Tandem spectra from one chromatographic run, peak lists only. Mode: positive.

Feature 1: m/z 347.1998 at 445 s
"m/z","abundance"
"121.0976","62"
"144.8663","63"
"147.0831","77"
"171.1199","67"
"173.0961","65"
"187.0788","63"
"187.1115","59"
"209.0466","58"
"215.1527","59"
"228.1936","63"
"237.1109","71"
"251.1793","71"
"255.0989","65"
"259.2123","63"
"266.8773","59"
"267.1179","58"
"272.3054","74"
"273.2575","59"
"319.2889","62"
"335.2865","56"
"341.1761","67"
"342.1755","100"

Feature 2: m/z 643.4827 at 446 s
"m/z","abundance"
"109.0662","3"
"137.0962","2"
"226.9486","3"
"243.1029","3"
"243.9352","2"
"244.0160","2"
"258.1154","2"
"262.1803","5"
"265.1548","3"
"277.1773","3"
"291.2019","2"
"331.2272","6"
"337.2723","4"
"341.1820","14"
"342.7401","3"
"353.2079","3"
"363.1503","3"
"374.2988","3"
"392.3173","3"
"408.3140","3"
"494.6912","3"
"643.4763","100"

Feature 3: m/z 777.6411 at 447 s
"m/z","abundance"
"94.0227","6"
"148.9065","7"
"209.0976","7"
"214.1803","19"
"214.7901","6"
"234.0909","10"
"242.2090","11"
"262.1763","30"
"263.0979","7"
"263.1844","9"
"283.0922","7"
"283.1223","6"
"374.3058","10"
"392.3138","99"
"393.3170","11"
"394.3111","6"
"403.2850","7"
"407.8929","6"
"408.3080","100"
"409.3110","30"
"467.2919","8"
"775.4539","8"

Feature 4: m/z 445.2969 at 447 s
"m/z","abundance"
"157.1026","7"
"165.0245","7"
"175.1554","8"
"180.0883","7"
"189.0935","9"
"222.1477","7"
"230.0922","8"
"233.1115","7"
"245.1550","7"
"248.2118","7"
"251.1518","8"
"266.1472","7"
"279.2316","7"
"281.0402","7"
"291.2426","9"
"335.2986","7"
"343.2266","7"
"374.3080","7"
"382.1993","8"
"408.3116","8"
"443.3422","17"
"445.2917","100"

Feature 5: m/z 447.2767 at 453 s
"m/z","abundance"
"124.9027","6"
"127.0379","6"
"135.0765","5"
"189.1399","6"
"199.0532","6"
"221.1106","6"
"229.1120","7"
"248.0486","7"
"273.1990","6"
"291.1915","5"
"292.1737","5"
"345.3605","6"
"347.1861","5"
"359.1716","9"
"367.2404","10"
"369.2366","32"
"374.3076","5"
"413.0573","6"
"414.0285","7"
"414.3606","5"
"445.2909","24"
"447.2732","100"

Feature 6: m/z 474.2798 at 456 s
"m/z","abundance"
"151.0265","100"
"163.1076","75"
"170.0547","81"
"175.1132","70"
"177.0223","100"
"200.1245","81"
"205.0613","88"
"223.1512","86"
"262.8622","71"
"263.1914","83"
"269.2010","71"
"271.1177","81"
"294.2183","71"
"301.1674","78"
"311.8382","85"
"326.0637","92"
"329.2047","100"
"363.2488","85"
"378.6671","71"
"384.8999","78"
"398.3042","71"
"444.3414","76"

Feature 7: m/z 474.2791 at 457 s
"m/z","abundance"
"131.0867","2"
"156.1436","2"
"170.1559","2"
"199.1712","2"
"210.1563","2"
"239.1229","2"
"264.1898","2"
"279.7304","2"
"285.1751","2"
"291.1270","2"
"300.1219","2"
"315.1713","2"
"329.0601","2"
"336.1114","2"
"347.1787","2"
"367.2052","2"
"373.1497","2"
"392.3048","2"
"471.2728","2"
"472.3265","2"
"472.3842","3"
"474.2740","100"

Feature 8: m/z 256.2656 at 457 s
"m/z","abundance"
"102.0944","8"
"111.0787","6"
"116.1050","7"
"135.1158","7"
"139.1155","6"
"144.1419","6"
"157.0950","6"
"158.1493","5"
"169.0545","8"
"182.0644","5"
"215.2000","5"
"217.0548","6"
"222.1861","5"
"228.2273","7"
"231.9309","5"
"246.1280","5"
"251.2115","5"
"254.0772","7"
"254.1343","6"
"254.1660","7"
"254.2009","6"
"256.2625","100"

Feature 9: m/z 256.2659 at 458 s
"m/z","abundance"
"109.1432","3"
"119.0636","3"
"132.8885","3"
"151.0683","3"
"165.1294","3"
"178.9860","3"
"179.0951","3"
"181.1020","3"
"184.9870","2"
"189.1621","2"
"193.0981","3"
"205.2212","3"
"207.9096","3"
"215.0340","3"
"222.1538","3"
"226.1401","3"
"226.7420","3"
"231.1075","3"
"241.1493","2"
"244.9216","3"
"250.9376","4"
"256.2631","100"

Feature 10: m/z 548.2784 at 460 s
"m/z","abundance"
"83.0100","7"
"107.0516","6"
"164.0675","7"
"217.9211","6"
"245.0807","6"
"267.1194","6"
"325.2697","11"
"330.1557","6"
"342.9950","6"
"347.2018","6"
"385.7875","5"
"399.2867","7"
"421.0806","7"
"449.1541","7"
"454.8402","8"
"464.9584","6"
"476.1906","5"
"481.7215","7"
"509.8057","5"
"525.2697","6"
"545.3594","9"
"548.2734","100"

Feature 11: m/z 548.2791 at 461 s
"m/z","abundance"
"107.9679","6"
"156.0921","7"
"200.1196","6"
"249.1529","6"
"261.0950","6"
"267.2011","6"
"281.1413","6"
"347.1988","7"
"383.1700","5"
"384.1757","6"
"399.1761","7"
"405.1701","6"
"418.7610","6"
"446.1740","6"
"477.0125","6"
"488.2741","6"
"504.2548","6"
"539.3333","6"
"545.3729","11"
"546.2753","6"
"546.3575","7"
"548.2777","100"

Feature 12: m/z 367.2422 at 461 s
"m/z","abundance"
"93.0742","6"
"100.0752","7"
"121.1006","4"
"156.1443","6"
"230.8664","5"
"245.1373","5"
"268.1681","6"
"283.1770","5"
"299.0107","4"
"303.1854","5"
"325.2154","7"
"326.1585","5"
"326.2232","5"
"327.2088","4"
"328.2355","5"
"328.2751","5"
"333.2950","6"
"346.2243","5"
"352.1404","4"
"365.1339","5"
"365.1961","12"
"367.2388","100"

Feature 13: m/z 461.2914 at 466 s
"m/z","abundance"
"156.1338","5"
"159.8507","4"
"190.9919","4"
"199.0956","4"
"219.0936","8"
"247.2096","4"
"262.1780","6"
"300.1729","4"
"308.1456","7"
"309.1595","5"
"323.1951","6"
"353.2104","4"
"381.3030","6"
"392.3086","21"
"397.1667","6"
"414.3064","6"
"419.1221","9"
"441.1468","5"
"441.3517","4"
"458.3120","8"
"459.2809","7"
"461.2867","100"

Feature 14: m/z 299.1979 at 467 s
"m/z","abundance"
"109.1008","2"
"111.0873","2"
"123.1165","2"
"126.0956","2"
"140.1587","3"
"153.1265","5"
"160.0976","2"
"177.0888","2"
"186.0333","2"
"206.0717","2"
"219.2094","9"
"220.2126","6"
"237.2215","12"
"238.2240","5"
"255.2324","7"
"256.2370","3"
"261.1427","2"
"262.1888","2"
"293.1780","4"
"297.1708","2"
"297.2419","3"
"299.1955","100"

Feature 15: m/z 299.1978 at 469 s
"m/z","abundance"
"119.1029","4"
"139.1115","6"
"151.0760","4"
"155.0594","4"
"158.1269","4"
"169.1275","4"
"182.1349","4"
"189.1625","5"
"197.1561","4"
"214.1104","5"
"219.2136","10"
"220.2149","7"
"223.1133","4"
"230.9751","4"
"235.1523","4"
"237.2217","10"
"238.2237","10"
"254.1479","4"
"255.2308","11"
"258.2421","5"
"289.2061","4"
"299.1971","100"

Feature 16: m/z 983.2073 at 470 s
"m/z","abundance"
"119.0660","8"
"147.9977","7"
"217.0849","6"
"253.1084","9"
"253.1559","8"
"269.1236","7"
"293.1791","7"
"329.0938","8"
"336.9267","7"
"344.2274","7"
"396.2192","7"
"405.2419","8"
"443.2738","8"
"500.5790","9"
"509.0876","7"
"566.8065","8"
"654.3552","7"
"659.4198","6"
"801.3895","7"
"903.5560","6"
"980.1795","7"
"983.1991","100"

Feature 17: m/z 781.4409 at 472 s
"m/z","abundance"
"264.0518","4"
"271.2301","4"
"297.1761","4"
"300.2127","4"
"305.1670","4"
"321.2396","4"
"327.1771","5"
"337.2044","4"
"345.2324","4"
"381.2518","4"
"403.1638","6"
"423.7969","4"
"467.1758","4"
"556.4457","4"
"569.6765","4"
"607.3398","5"
"722.4144","4"
"739.9705","4"
"768.2987","4"
"779.4034","5"
"779.5139","14"
"781.4326","100"

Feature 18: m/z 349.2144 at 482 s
"m/z","abundance"
"121.1005","7"
"162.0652","5"
"173.1285","7"
"205.1217","5"
"220.2157","6"
"221.1147","12"
"250.1568","8"
"283.2001","5"
"286.8654","5"
"288.2355","6"
"291.1890","7"
"299.1908","6"
"301.0164","5"
"308.1358","8"
"309.1461","7"
"327.1622","8"
"331.2847","8"
"340.1118","6"
"342.9731","5"
"347.1946","11"
"347.2467","5"
"349.2114","100"

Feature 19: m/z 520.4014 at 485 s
"m/z","abundance"
"178.0811","5"
"194.0751","6"
"208.0920","7"
"209.0992","6"
"222.1107","16"
"292.1966","4"
"306.2011","10"
"320.2235","4"
"334.2361","6"
"335.2405","4"
"348.2473","4"
"349.2516","10"
"378.2618","6"
"381.2440","5"
"383.8275","5"
"419.2975","4"
"440.2013","4"
"489.3286","4"
"502.3856","7"
"503.3884","5"
"518.3602","5"
"520.3965","100"

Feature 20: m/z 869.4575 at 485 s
"m/z","abundance"
"130.0546","8"
"223.0936","11"
"313.1824","7"
"323.1465","19"
"335.8456","8"
"341.1468","9"
"351.1743","21"
"373.2003","9"
"423.1960","19"
"441.2078","15"
"451.2311","14"
"503.2618","7"
"520.4053","12"
"541.2584","16"
"542.2711","8"
"551.2815","17"
"641.3156","18"
"651.3345","21"
"741.3749","14"
"752.3843","8"
"867.5820","11"
"869.4490","100"

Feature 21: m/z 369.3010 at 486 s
"m/z","abundance"
"135.0580","2"
"164.0748","1"
"164.9503","1"
"191.0386","1"
"202.1225","2"
"211.1499","1"
"221.1492","1"
"235.1759","1"
"286.1472","1"
"299.1882","2"
"317.2083","1"
"327.0922","1"
"327.2282","24"
"327.7584","2"
"328.2325","4"
"335.2109","2"
"339.2270","1"
"345.2405","5"
"346.2488","2"
"367.1846","2"
"367.3526","2"
"369.2967","100"

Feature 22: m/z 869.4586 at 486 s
"m/z","abundance"
"241.0995","13"
"323.1456","23"
"323.1811","8"
"341.1513","12"
"423.1967","14"
"424.2051","11"
"441.2078","12"
"442.2046","13"
"451.2283","20"
"452.2303","14"
"523.2399","17"
"541.2616","15"
"551.2803","23"
"552.2897","8"
"553.2858","8"
"560.7283","8"
"651.3441","8"
"741.3795","9"
"751.3940","9"
"752.3757","9"
"867.5623","8"
"869.4492","100"

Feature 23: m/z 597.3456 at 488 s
"m/z","abundance"
"117.9999","4"
"149.0573","4"
"163.0724","4"
"171.0375","4"
"186.0849","4"
"220.9899","4"
"246.0818","4"
"270.2493","6"
"325.2723","6"
"326.1076","5"
"333.2435","4"
"399.0839","4"
"423.1739","4"
"423.2394","5"
"448.3911","4"
"531.3576","4"
"547.9344","5"
"573.4246","4"
"594.3748","5"
"595.3354","4"
"595.3820","6"
"597.3389","100"

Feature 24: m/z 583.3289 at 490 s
"m/z","abundance"
"139.1548","5"
"173.0558","4"
"210.1138","5"
"226.9463","4"
"245.0810","5"
"248.9781","4"
"306.1864","5"
"310.2635","5"
"343.2166","8"
"387.7017","5"
"404.2451","5"
"409.2578","4"
"412.1802","4"
"431.2751","6"
"435.6607","5"
"442.9262","5"
"464.8174","5"
"492.8355","5"
"540.7850","5"
"550.3087","5"
"581.2238","5"
"583.3262","100"

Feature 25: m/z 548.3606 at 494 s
"m/z","abundance"
"149.0601","100"
"153.0390","12"
"161.0965","12"
"215.0677","12"
"215.1774","12"
"227.1201","12"
"231.1354","13"
"245.2368","17"
"259.0922","12"
"263.2794","12"
"292.1986","11"
"303.1223","14"
"305.1391","11"
"348.1521","14"
"358.9919","11"
"422.4705","11"
"431.2772","11"
"450.1716","12"
"486.3628","11"
"546.3196","11"
"546.3477","22"
"548.3587","40"

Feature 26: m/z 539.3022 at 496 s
"m/z","abundance"
"145.0999","8"
"163.1135","7"
"236.1485","7"
"246.0824","8"
"261.1917","7"
"283.1739","7"
"299.2037","7"
"322.2103","8"
"337.1647","8"
"343.1138","7"
"348.2678","7"
"372.1721","7"
"383.1547","7"
"387.2517","12"
"397.1512","7"
"405.3667","7"
"422.1931","8"
"427.2251","8"
"429.1728","9"
"537.2930","7"
"537.3625","7"
"539.2961","100"

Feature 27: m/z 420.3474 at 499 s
"m/z","abundance"
"133.0840","6"
"150.0918","7"
"166.0827","6"
"179.1236","8"
"206.1493","13"
"220.1618","9"
"221.1177","6"
"248.1978","12"
"249.2057","29"
"250.2139","6"
"264.1917","15"
"265.1983","7"
"266.2044","11"
"278.2108","22"
"290.2100","18"
"304.2266","9"
"339.2887","7"
"351.2870","7"
"359.1848","8"
"402.3350","31"
"418.3042","6"
"420.3450","100"

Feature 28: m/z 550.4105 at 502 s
"m/z","abundance"
"119.0856","19"
"145.1021","18"
"149.0614","20"
"150.0627","18"
"153.0391","19"
"182.0785","20"
"206.2064","19"
"209.1170","21"
"214.1813","26"
"250.1854","18"
"270.2457","28"
"290.1172","18"
"304.1285","18"
"313.2149","18"
"437.2863","19"
"471.2321","19"
"472.9270","21"
"504.2904","30"
"509.3976","20"
"528.3078","21"
"548.3495","21"
"550.4058","100"

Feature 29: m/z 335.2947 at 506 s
"m/z","abundance"
"89.0109","56"
"113.1397","68"
"131.0020","100"
"149.0135","57"
"178.1286","71"
"181.0380","68"
"196.1419","69"
"219.9204","60"
"224.1584","72"
"234.0092","64"
"239.2316","65"
"247.7360","67"
"279.1973","53"
"288.8845","56"
"297.2103","55"
"299.2229","60"
"299.2994","59"
"315.1511","56"
"315.2288","60"
"317.2312","53"
"333.1982","63"
"333.2341","97"

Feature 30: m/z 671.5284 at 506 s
"m/z","abundance"
"158.9742","7"
"177.0493","8"
"194.1016","7"
"218.9153","7"
"290.9208","7"
"337.1055","7"
"339.2878","18"
"340.1485","7"
"340.2896","10"
"352.2875","8"
"355.2281","100"
"356.2315","42"
"356.2700","8"
"357.2148","8"
"376.2479","8"
"380.9524","7"
"397.2297","7"
"406.7011","9"
"501.2619","10"
"512.4197","7"
"515.3356","7"
"585.7755","7"

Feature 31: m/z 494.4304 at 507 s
"m/z","abundance"
"59.0048","5"
"100.0760","4"
"149.0193","6"
"151.0857","5"
"158.0923","4"
"178.1273","9"
"186.1204","5"
"187.1330","15"
"196.2311","5"
"205.1458","7"
"211.2258","5"
"215.1478","5"
"336.1819","5"
"336.2801","100"
"336.7802","56"
"337.2811","18"
"337.7829","9"
"338.2853","6"
"338.7774","4"
"355.2493","16"
"356.7885","5"
"373.2578","13"

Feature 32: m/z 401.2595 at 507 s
"m/z","abundance"
"150.0894","3"
"156.1363","3"
"166.9837","4"
"281.2142","4"
"299.2234","4"
"355.2517","5"
"357.2435","4"
"373.2623","4"
"399.2105","100"
"399.3013","3"
"401.2566","10"

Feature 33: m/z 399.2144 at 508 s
"m/z","abundance"
"95.0368","1"
"100.0745","1"
"137.0856","1"
"181.0862","1"
"194.0750","1"
"243.0715","1"
"245.0685","1"
"273.9899","1"
"281.2191","1"
"297.2155","1"
"299.2267","1"
"300.2298","1"
"313.9512","1"
"317.2318","1"
"339.2838","1"
"346.2609","1"
"373.2667","1"
"374.1427","1"
"381.3578","1"
"397.3069","1"
"397.3568","1"
"399.2116","100"

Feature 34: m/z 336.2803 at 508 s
"m/z","abundance"
"109.9932","4"
"134.9937","5"
"149.0283","6"
"178.1290","5"
"187.1289","5"
"196.1393","12"
"198.9697","5"
"203.1883","4"
"205.1417","10"
"231.1293","4"
"235.1269","5"
"240.2359","4"
"260.8665","4"
"294.0178","4"
"299.2242","5"
"313.2076","6"
"316.6862","4"
"317.3095","5"
"320.1377","5"
"334.1671","5"
"334.2362","4"
"336.2790","100"

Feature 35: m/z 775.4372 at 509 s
"m/z","abundance"
"377.2022","3"
"399.2103","100"
"400.2121","22"
"401.2100","11"
"402.0157","3"
"402.2036","5"
"402.3384","3"
"541.9704","3"

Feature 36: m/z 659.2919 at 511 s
"m/z","abundance"
"226.9639","8"
"239.1637","6"
"239.1852","7"
"249.1538","7"
"279.2256","6"
"303.1642","6"
"339.2868","100"
"340.2900","49"
"341.2939","17"
"347.2640","6"
"377.2406","6"
"397.2535","7"
"434.2742","6"
"443.5125","6"
"483.6891","6"
"504.7279","6"
"526.3195","6"
"591.3275","6"
"611.8360","6"
"657.3762","14"
"657.4317","7"
"659.2839","63"

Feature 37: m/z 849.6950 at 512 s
"m/z","abundance"
"242.2117","5"
"270.2419","30"
"271.2472","4"
"436.3390","100"
"437.3416","21"
"438.3432","5"

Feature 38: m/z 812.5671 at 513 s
"m/z","abundance"
"203.0916","5"
"212.1230","6"
"243.0754","4"
"340.1445","5"
"362.9366","5"
"373.7504","6"
"376.6646","5"
"395.6524","5"
"399.2095","100"
"400.2144","19"
"401.2079","14"
"402.2062","5"
"402.3404","24"
"407.2227","4"
"419.1226","4"
"436.3324","8"
"449.2552","4"
"498.3067","5"
"501.3548","5"
"591.4526","7"
"664.4977","5"
"810.4741","9"

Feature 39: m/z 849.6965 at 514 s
"m/z","abundance"
"214.1806","7"
"270.2435","23"
"271.2466","4"
"436.3399","100"
"437.3428","25"
"438.3448","6"

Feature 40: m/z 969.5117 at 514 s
"m/z","abundance"
"288.9236","9"
"323.1414","13"
"423.1993","16"
"424.8917","10"
"436.3441","10"
"437.0901","7"
"451.2308","14"
"452.2334","15"
"541.2590","11"
"542.2714","11"
"550.2520","8"
"551.2880","22"
"552.2849","13"
"641.3121","17"
"651.3262","12"
"751.3983","16"
"752.3823","13"
"752.8873","7"
"821.4264","7"
"841.4300","10"
"851.4355","17"
"969.4977","100"

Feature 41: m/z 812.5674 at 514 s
"m/z","abundance"
"223.0239","9"
"226.9510","13"
"301.1820","8"
"339.1398","8"
"399.2098","100"
"399.3503","9"
"400.2151","16"
"401.2075","12"
"402.2075","20"
"402.2426","8"
"402.3386","13"
"436.3322","32"
"436.3721","9"
"437.3388","9"
"451.2527","8"
"455.2435","8"
"456.3268","8"
"459.0558","8"
"460.2333","8"
"495.1658","9"
"541.3862","8"
"810.5276","12"

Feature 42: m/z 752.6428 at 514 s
"m/z","abundance"
"214.1794","37"
"215.1822","5"
"270.2407","25"
"271.2454","5"
"435.6934","3"
"436.3381","100"
"437.3431","24"
"438.3477","4"
"653.3063","4"
"709.3804","5"
"710.3805","3"
"712.3831","3"
"749.5031","3"
"750.4088","3"

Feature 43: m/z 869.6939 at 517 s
"m/z","abundance"
"141.0909","5"
"146.0648","6"
"220.9308","6"
"226.9492","6"
"280.8106","7"
"288.1392","9"
"288.9182","7"
"375.2102","6"
"379.1135","6"
"400.2019","6"
"410.8330","6"
"413.2445","6"
"418.8826","5"
"426.3346","7"
"436.3468","19"
"452.3187","6"
"456.3422","100"
"457.3488","41"
"458.3466","9"
"463.9207","6"
"477.4117","6"
"773.3699","6"

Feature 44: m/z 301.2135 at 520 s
"m/z","abundance"
"60.9621","6"
"97.0611","7"
"121.0085","7"
"137.9624","7"
"151.8204","6"
"173.1573","7"
"189.9186","7"
"227.2010","7"
"233.0878","6"
"237.0755","6"
"239.2414","9"
"241.2393","8"
"254.8430","7"
"257.2481","21"
"258.2493","37"
"272.1615","6"
"276.0028","8"
"276.1469","6"
"276.2657","6"
"289.7137","9"
"298.3191","6"
"301.2115","100"

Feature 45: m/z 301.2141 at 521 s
"m/z","abundance"
"103.0702","6"
"126.8678","7"
"131.0848","5"
"135.1255","4"
"145.1259","6"
"156.1814","7"
"167.1380","5"
"209.1887","5"
"221.2271","5"
"226.1673","6"
"228.8778","5"
"239.2390","16"
"240.2408","14"
"242.2386","6"
"253.2476","7"
"257.2466","35"
"257.2950","6"
"258.2506","81"
"259.2570","15"
"260.1405","5"
"276.2310","5"
"301.2110","100"

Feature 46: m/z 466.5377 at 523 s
"m/z","abundance"
"123.9352","9"
"128.1058","9"
"176.1553","10"
"184.1085","9"
"187.1342","8"
"251.1585","9"
"285.0783","8"
"288.1609","13"
"292.2186","8"
"297.0108","10"
"313.2179","11"
"329.2378","8"
"361.2649","9"
"391.2729","13"
"402.3294","12"
"409.0841","8"
"463.2435","10"
"463.3120","16"
"463.5048","8"
"464.3173","8"
"464.7567","12"
"466.5339","100"

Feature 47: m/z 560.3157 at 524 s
"m/z","abundance"
"207.0181","4"
"277.0958","5"
"279.1908","5"
"301.2097","43"
"302.2151","15"
"306.2032","100"
"307.2081","29"
"308.2060","5"
"347.0352","4"
"395.2086","5"
"426.2616","18"
"427.2602","8"
"428.2635","4"
"460.2232","7"
"461.2240","14"
"462.2184","10"
"463.2301","6"
"524.3317","5"
"525.3326","6"
"557.3555","5"
"557.4177","4"
"560.3110","28"

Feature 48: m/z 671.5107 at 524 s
"m/z","abundance"
"146.1102","7"
"173.1334","9"
"214.9201","8"
"226.9607","9"
"251.1708","8"
"257.2339","8"
"275.2655","9"
"277.1772","8"
"300.1808","9"
"301.2091","17"
"313.1893","9"
"313.2210","10"
"369.2625","8"
"377.2553","8"
"439.3056","8"
"511.7703","8"
"537.3553","8"
"643.2732","10"
"668.3219","9"
"669.4019","8"
"669.4799","10"
"671.5085","100"

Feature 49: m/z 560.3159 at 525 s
"m/z","abundance"
"274.1772","4"
"277.0965","4"
"278.2073","5"
"279.2119","5"
"301.2117","9"
"306.2039","100"
"307.2069","24"
"426.2609","13"
"427.2635","4"
"460.2211","18"
"461.2258","7"
"462.2244","5"
"524.3278","4"
"560.3099","28"

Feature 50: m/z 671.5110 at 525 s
"m/z","abundance"
"44.9883","11"
"123.0814","11"
"197.1378","10"
"229.0822","8"
"243.1310","7"
"262.9270","9"
"316.1086","9"
"331.2192","9"
"346.0085","8"
"356.6535","9"
"373.2848","8"
"374.1773","8"
"375.2528","12"
"409.1924","13"
"413.1792","8"
"413.2115","8"
"416.3078","8"
"462.2157","8"
"625.3713","8"
"653.4632","8"
"669.2905","17"
"671.5034","100"

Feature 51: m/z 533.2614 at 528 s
"m/z","abundance"
"154.0126","9"
"197.0847","9"
"210.1825","11"
"215.0690","9"
"226.9577","9"
"232.0919","9"
"355.2193","9"
"367.1661","10"
"376.2009","9"
"387.7477","9"
"430.2354","10"
"437.2268","9"
"463.3501","9"
"472.2551","10"
"490.3238","10"
"498.2741","10"
"515.2378","34"
"516.2125","12"
"516.2438","11"
"520.7000","10"
"531.3536","18"
"533.2546","100"

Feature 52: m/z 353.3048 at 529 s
"m/z","abundance"
"109.9995","8"
"111.1189","9"
"149.0930","25"
"153.0624","10"
"155.1040","8"
"160.1355","8"
"163.0827","8"
"213.1386","12"
"237.1105","8"
"239.1267","18"
"240.8871","8"
"287.1149","9"
"290.1543","9"
"302.2641","8"
"313.2922","11"
"314.2039","8"
"322.2561","9"
"342.2769","11"
"351.2199","8"
"351.2662","9"
"351.2909","9"
"353.3051","100"

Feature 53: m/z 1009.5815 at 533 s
"m/z","abundance"
"150.9114","72"
"161.0932","72"
"184.8891","71"
"234.0813","75"
"247.1622","77"
"275.2415","71"
"355.2260","66"
"443.2760","72"
"456.3440","100"
"480.1313","61"
"523.6045","71"
"568.8477","64"
"594.2078","61"
"597.1899","61"
"653.3600","62"
"657.2111","79"
"665.3783","79"
"719.4705","66"
"813.5944","66"
"833.4269","61"
"869.2086","69"
"1007.6424","69"

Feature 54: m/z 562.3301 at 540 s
"m/z","abundance"
"149.1253","9"
"153.0585","10"
"163.1104","10"
"164.0751","10"
"272.1021","10"
"279.1855","10"
"280.0839","9"
"291.1876","13"
"306.2015","100"
"307.2094","24"
"347.2490","14"
"365.9206","9"
"395.2131","26"
"396.2256","14"
"426.2578","14"
"460.2238","15"
"479.2994","9"
"521.3273","9"
"559.3784","12"
"559.4313","11"
"560.3053","15"
"562.3248","15"

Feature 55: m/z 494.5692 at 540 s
"m/z","abundance"
"135.0976","8"
"213.1619","7"
"225.1448","9"
"267.1225","7"
"305.2047","8"
"321.1386","8"
"356.2381","9"
"356.9319","8"
"362.9271","7"
"381.2973","17"
"382.3029","17"
"395.3081","8"
"415.2775","8"
"423.3387","10"
"424.3535","8"
"442.1971","7"
"449.8121","7"
"454.2800","7"
"457.1134","9"
"469.3022","8"
"472.3031","8"
"494.5656","100"

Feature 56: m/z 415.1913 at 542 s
"m/z","abundance"
"116.0533","9"
"163.1487","6"
"172.1160","21"
"214.1811","10"
"295.2405","6"
"300.1431","6"
"302.1532","6"
"309.2265","7"
"309.2778","8"
"316.1515","6"
"332.1837","7"
"360.2719","5"
"367.6664","6"
"369.2695","8"
"371.1636","6"
"374.1932","6"
"395.3218","8"
"412.3215","6"
"413.2232","13"
"413.2870","12"
"413.3457","16"
"415.1872","100"

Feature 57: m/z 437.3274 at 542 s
"m/z","abundance"
"124.8941","8"
"140.9562","8"
"156.1391","7"
"171.0063","7"
"171.1364","10"
"184.8789","6"
"184.9033","9"
"208.0218","8"
"214.1772","9"
"217.1170","9"
"223.8926","9"
"244.0756","8"
"275.2231","8"
"345.2321","10"
"367.2735","6"
"371.1699","7"
"371.2581","7"
"383.3174","6"
"394.2685","8"
"435.3401","5"
"435.3820","8"
"437.3247","100"

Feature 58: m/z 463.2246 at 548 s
"m/z","abundance"
"44.9496","24"
"112.0793","32"
"165.0704","35"
"168.0658","30"
"178.0591","33"
"190.9891","24"
"257.2465","22"
"262.1755","23"
"275.2059","31"
"303.2951","24"
"333.7189","34"
"353.3024","38"
"355.2979","24"
"370.1193","22"
"381.3011","30"
"389.6935","25"
"395.2323","37"
"405.3248","27"
"441.3013","22"
"443.3646","23"
"446.3804","24"
"461.2213","100"

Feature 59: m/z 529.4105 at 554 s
"m/z","abundance"
"169.1889","5"
"190.0907","6"
"226.9527","5"
"241.1982","5"
"249.0775","5"
"259.1295","5"
"263.2073","5"
"270.2447","9"
"271.2420","8"
"274.1502","6"
"356.1832","5"
"385.8215","6"
"407.2090","5"
"437.3259","5"
"438.4294","4"
"483.7398","5"
"489.7722","4"
"497.3275","4"
"501.1291","5"
"527.3768","5"
"527.4457","6"
"529.4059","100"

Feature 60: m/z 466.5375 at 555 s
"m/z","abundance"
"123.1169","6"
"155.0073","6"
"163.1461","5"
"173.1232","6"
"197.0766","6"
"197.0989","5"
"242.2943","5"
"264.9383","7"
"277.2141","6"
"318.1112","6"
"321.0069","6"
"327.2874","6"
"337.3064","6"
"352.8311","5"
"357.1503","7"
"358.3095","8"
"363.2687","6"
"367.2620","6"
"379.0786","7"
"439.3564","7"
"457.4797","6"
"466.5330","100"

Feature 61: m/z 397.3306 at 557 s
"m/z","abundance"
"133.0542","2"
"133.1024","2"
"171.1394","4"
"184.8821","2"
"200.1479","3"
"206.9331","2"
"249.1009","2"
"265.2143","2"
"283.1571","2"
"306.1694","2"
"311.2286","2"
"319.3341","2"
"320.3057","3"
"321.3144","2"
"332.8195","2"
"349.2340","3"
"356.1890","2"
"357.1511","4"
"383.7587","2"
"384.9291","2"
"395.3112","3"
"397.3300","100"

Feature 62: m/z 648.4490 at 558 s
"m/z","abundance"
"153.0859","1"
"153.1302","1"
"207.0903","1"
"223.1521","1"
"224.1133","1"
"226.9502","3"
"257.2314","1"
"263.1311","1"
"266.1741","1"
"292.2361","1"
"298.1682","1"
"321.1357","1"
"414.2473","2"
"428.9044","1"
"448.3555","1"
"475.2969","2"
"503.4863","1"
"516.1208","1"
"569.8619","1"
"571.4449","1"
"645.4252","1"
"648.4449","100"

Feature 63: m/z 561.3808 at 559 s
"m/z","abundance"
"139.0327","7"
"170.0684","8"
"225.1094","8"
"228.9503","7"
"229.1190","8"
"269.1335","7"
"270.2497","7"
"271.1417","9"
"288.9217","10"
"317.2072","7"
"338.2797","7"
"347.2283","7"
"359.9089","8"
"375.2222","7"
"384.2926","7"
"395.2111","21"
"435.2390","9"
"443.2363","7"
"542.8743","7"
"559.1483","8"
"559.3948","15"
"561.3740","100"

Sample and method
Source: Cyanobacteria
Acquired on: maXis
Study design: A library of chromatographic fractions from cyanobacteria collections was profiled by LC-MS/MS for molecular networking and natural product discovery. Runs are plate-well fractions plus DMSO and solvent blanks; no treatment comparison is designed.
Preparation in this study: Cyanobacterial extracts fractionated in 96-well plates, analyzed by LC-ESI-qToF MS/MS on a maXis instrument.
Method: LC-ESI-qToF MS/MS, maXis
Title: Cyanobacteria
